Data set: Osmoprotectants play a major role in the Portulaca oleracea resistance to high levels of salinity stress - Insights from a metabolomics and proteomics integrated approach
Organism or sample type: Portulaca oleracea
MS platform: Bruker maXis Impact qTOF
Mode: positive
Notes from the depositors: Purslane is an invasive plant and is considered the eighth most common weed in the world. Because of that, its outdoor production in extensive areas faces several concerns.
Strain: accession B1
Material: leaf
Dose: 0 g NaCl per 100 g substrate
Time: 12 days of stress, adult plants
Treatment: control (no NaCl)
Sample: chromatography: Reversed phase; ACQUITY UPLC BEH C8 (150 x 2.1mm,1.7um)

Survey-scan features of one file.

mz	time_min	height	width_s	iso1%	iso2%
545.508	6.11	1.3e3	15	55	-
851.679	6.12	1.5e3	13	-	-
780.558	6.12	1.2e3	35	-	-
585.501	6.12	1.2e3	14	-	-
954.685	6.12	1.2e3	123	-	-
829.697	6.12	1.0e3	10	-	-
991.388	6.12	8.4e2	9	-	-
828.694	6.14	1.6e3	13	-	-
1042.248	6.14	8.8e2	9	-	-
424.364	6.14	8.7e2	12	-	-
803.579	6.15	1.1e3	10	-	-
315.157	6.15	9.8e2	9	-	-
866.650	6.16	1.5e3	13	-	-
720.191	6.16	1.2e3	86	-	-
431.240	6.17	8.8e2	11	-	-
926.165	6.18	1.5e3	22	-	-
359.316	6.18	9.9e2	25	-	-
778.569	6.18	8.3e2	4	-	-
571.388	6.18	8.2e2	2	-	-
874.970	6.19	1.3e3	58	-	-
855.957	6.19	1.3e3	33	-	-
739.204	6.19	1.2e3	44	-	-
512.415	6.19	1.2e3	7	-	-
300.896	6.19	1.1e3	34	-	-
971.708	6.19	1.0e3	16	-	-
308.194	6.19	9.4e2	30	-	-
681.162	6.19	8.5e2	11	-	-
473.340	6.19	2.0e3	10	-	-
952.359	6.19	1.5e3	21	-	-
821.586	6.19	1.4e3	12	-	-
397.272	6.19	8.8e2	6	-	-
424.897	6.20	1.1e3	22	-	-
360.324	6.20	1.0e3	21	-	-
325.202	6.20	8.3e2	8	-	-
395.425	6.20	8.3e2	8	-	-
619.520	6.21	1.0e3	11	-	-
550.629	6.21	9.1e2	6	-	-
339.291	6.22	1.8e3	10	-	-
489.313	6.22	1.1e3	11	-	-
896.642	6.22	1.0e3	56	-	-
751.537	6.22	1.0e3	13	-	-
473.829	6.22	9.1e2	17	-	-
383.367	6.22	9.0e2	37	-	-
371.101	6.22	8.6e2	4	-	-
720.527	6.23	9.2e2	5	-	-
623.032	6.23	9.1e2	23	-	-
952.694	6.23	8.4e2	9	-	-
468.391	6.23	8.3e2	5	-	-
699.549	6.24	1.6e3	40	58	-
896.708	6.24	2.0e3	12	-	-
595.531	6.24	1.5e3	10	-	-
577.520	6.24	1.5e3	10	52	-
800.656	6.24	9.3e2	15	72	-
299.258	6.24	9.2e2	5	-	-
1041.747	6.24	8.1e2	10	-	-
345.135	6.25	1.2e3	14	-	-
354.285	6.25	1.0e3	22	-	-
693.494	6.25	8.8e2	7	-	-
353.267	6.27	1.3e3	36	-	-
839.103	6.27	1.0e3	8	-	-
897.711	6.27	9.6e2	10	-	-
719.857	6.27	9.3e2	6	-	-
911.677	6.28	1.4e3	12	82	-
933.012	6.28	1.1e3	69	-	-
822.589	6.28	9.2e2	12	-	-
1100.290	6.28	8.3e2	7	-	-
526.432	6.28	8.2e2	26	-	-
623.453	6.28	8.0e2	2	-	-
678.619	6.29	9.5e2	34	-	-
430.244	6.29	1.8e3	12	-	-
486.307	6.29	1.1e3	41	-	-
778.567	6.30	1.2e3	11	-	-
805.599	6.30	8.6e2	2	-	-
545.458	6.31	1.5e3	11	-	-
473.830	6.31	1.0e3	7	-	-
297.243	6.31	8.2e2	4	-	-
868.124	6.32	9.7e2	64	78	-
983.706	6.32	9.2e2	3	-	-
700.512	6.33	9.4e2	6	-	-
1042.245	6.34	8.5e2	4	-	-
468.391	6.34	8.3e2	3	-	-
377.325	6.34	1.1e3	4	-	-
955.689	6.34	1.0e3	10	-	-
431.243	6.35	9.4e2	7	-	-
933.346	6.35	8.2e2	11	90	-
495.834	6.36	1.7e3	5	-	-
491.839	6.36	1.4e3	14	-	-
642.804	6.36	8.8e2	13	-	-
433.333	6.38	1.2e3	9	-	-
855.957	6.38	1.0e3	32	-	-
816.649	6.39	2.0e3	12	64	-
549.407	6.39	1.3e3	68	-	-
546.512	6.39	1.2e3	7	-	-
1010.735	6.39	9.3e2	38	-	-
932.678	6.39	9.0e2	9	-	-
661.814	6.39	8.2e2	17	94	-
545.509	6.41	1.7e3	11	-	-
562.535	6.41	1.4e3	12	-	-
780.557	6.41	1.1e3	11	-	-
760.586	6.41	8.9e2	15	-	-
299.259	6.41	8.4e2	5	-	-
797.246	6.42	9.4e2	18	-	-
971.707	6.42	9.0e2	9	-	-
758.556	6.43	1.2e3	26	-	-
955.187	6.44	1.0e3	32	62	-
781.061	6.44	9.1e2	13	-	-
295.301	6.44	8.1e2	6	-	-
770.644	6.44	9.3e2	15	-	-
803.583	6.44	8.0e2	11	-	-
797.915	6.46	1.1e3	36	-	-
639.577	6.47	1.6e3	23	-	-
722.516	6.47	1.1e3	4	-	-
829.555	6.47	1.1e3	12	-	-
766.634	6.48	2.1e3	12	-	-
972.041	6.48	1.1e3	29	-	-
558.249	6.48	1.0e3	10	-	-
664.464	6.48	1.0e3	11	-	-
689.758	6.48	8.8e2	8	-	-
704.269	6.48	8.4e2	6	-	-
700.512	6.48	8.2e2	9	-	-
492.840	6.48	8.0e2	3	-	-
808.595	6.49	2.0e3	11	-	-
424.898	6.49	9.7e2	11	-	-
787.673	6.49	9.5e2	7	-	-
828.549	6.49	9.2e2	7	-	-
739.874	6.49	9.1e2	17	-	-
531.854	6.49	1.4e3	6	-	-
777.899	6.49	1.1e3	20	-	-
765.617	6.49	1.0e3	9	-	-
552.433	6.49	1.0e3	21	-	-
787.601	6.49	8.8e2	12	-	-
747.607	6.50	2.1e3	6	-	-
297.879	6.50	1.3e3	11	-	-
430.378	6.50	1.3e3	11	-	-
874.635	6.50	9.4e2	9	-	-
836.612	6.50	8.0e2	14	-	-
830.554	6.51	1.1e3	11	-	-
747.800	6.51	8.3e2	6	-	-
839.102	6.52	9.1e2	15	-	-
984.707	6.52	8.1e2	18	-	-
388.255	6.53	1.1e3	29	-	-
341.306	6.53	1.1e3	26	-	-
792.628	6.53	9.8e2	4	-	-
835.940	6.53	9.5e2	8	-	-
383.367	6.53	8.2e2	21	-	-
344.228	6.54	1.2e3	131	-	-
299.161	6.54	9.1e2	4	-	-
758.555	6.54	1.0e3	35	-	-
926.164	6.54	8.4e2	9	-	-
430.912	6.55	9.9e2	8	-	-
468.391	6.55	8.9e2	3	-	-
306.854	6.55	8.5e2	5	-	-
867.622	6.56	1.2e3	45	-	-
701.180	6.57	1.0e3	8	-	-
751.536	6.57	9.8e2	11	-	-
295.300	6.57	8.7e2	10	-	-
662.149	6.57	8.6e2	6	-	-
817.263	6.57	8.4e2	29	-	-
990.720	6.58	9.2e2	4	91	-
797.580	6.59	1.2e3	60	-	-
541.462	6.59	1.1e3	12	-	-
353.267	6.59	1.1e3	27	-	-
567.439	6.60	1.6e3	10	45	-
719.855	6.60	1.3e3	9	-	-
354.285	6.60	1.2e3	42	-	-
875.304	6.60	9.7e2	21	-	-
700.553	6.61	9.6e2	20	-	-
681.163	6.61	8.9e2	11	-	-
718.782	6.61	8.0e2	3	-	-
954.685	6.62	1.1e3	28	-	-
372.320	6.63	1.4e3	93	-	-
546.461	6.63	1.1e3	10	-	-
816.594	6.63	9.2e2	10	-	-
760.585	6.63	8.5e2	14	-	-
855.623	6.64	1.4e3	66	-	-
821.587	6.64	9.0e2	13	-	-
360.325	6.64	8.2e2	3	-	-
406.330	6.64	8.1e2	7	-	-
501.523	6.64	1.3e3	6	-	-
1071.270	6.64	1.0e3	7	-	-
797.247	6.64	9.0e2	4	-	-
623.032	6.64	8.4e2	8	-	-
500.520	6.65	1.9e3	10	-	-
897.143	6.65	1.3e3	96	-	-
983.705	6.65	1.1e3	15	97	-
511.393	6.65	9.6e2	10	-	-
874.637	6.65	8.3e2	9	-	-
545.457	6.66	2.0e3	16	-	-
952.693	6.66	1.1e3	33	-	-
894.653	6.66	1.0e3	16	-	-
473.830	6.66	8.0e2	9	-	-
971.708	6.67	1.0e3	28	-	-
751.537	6.67	9.1e2	10	-	-
325.202	6.68	1.0e3	5	-	-
642.467	6.68	8.6e2	3	-	-
324.153	6.69	1.3e3	31	-	-
518.530	6.69	1.3e3	10	-	-
446.436	6.69	9.8e2	6	-	-
700.844	6.70	1.1e3	14	-	-
893.541	6.71	2.0e3	13	-	-
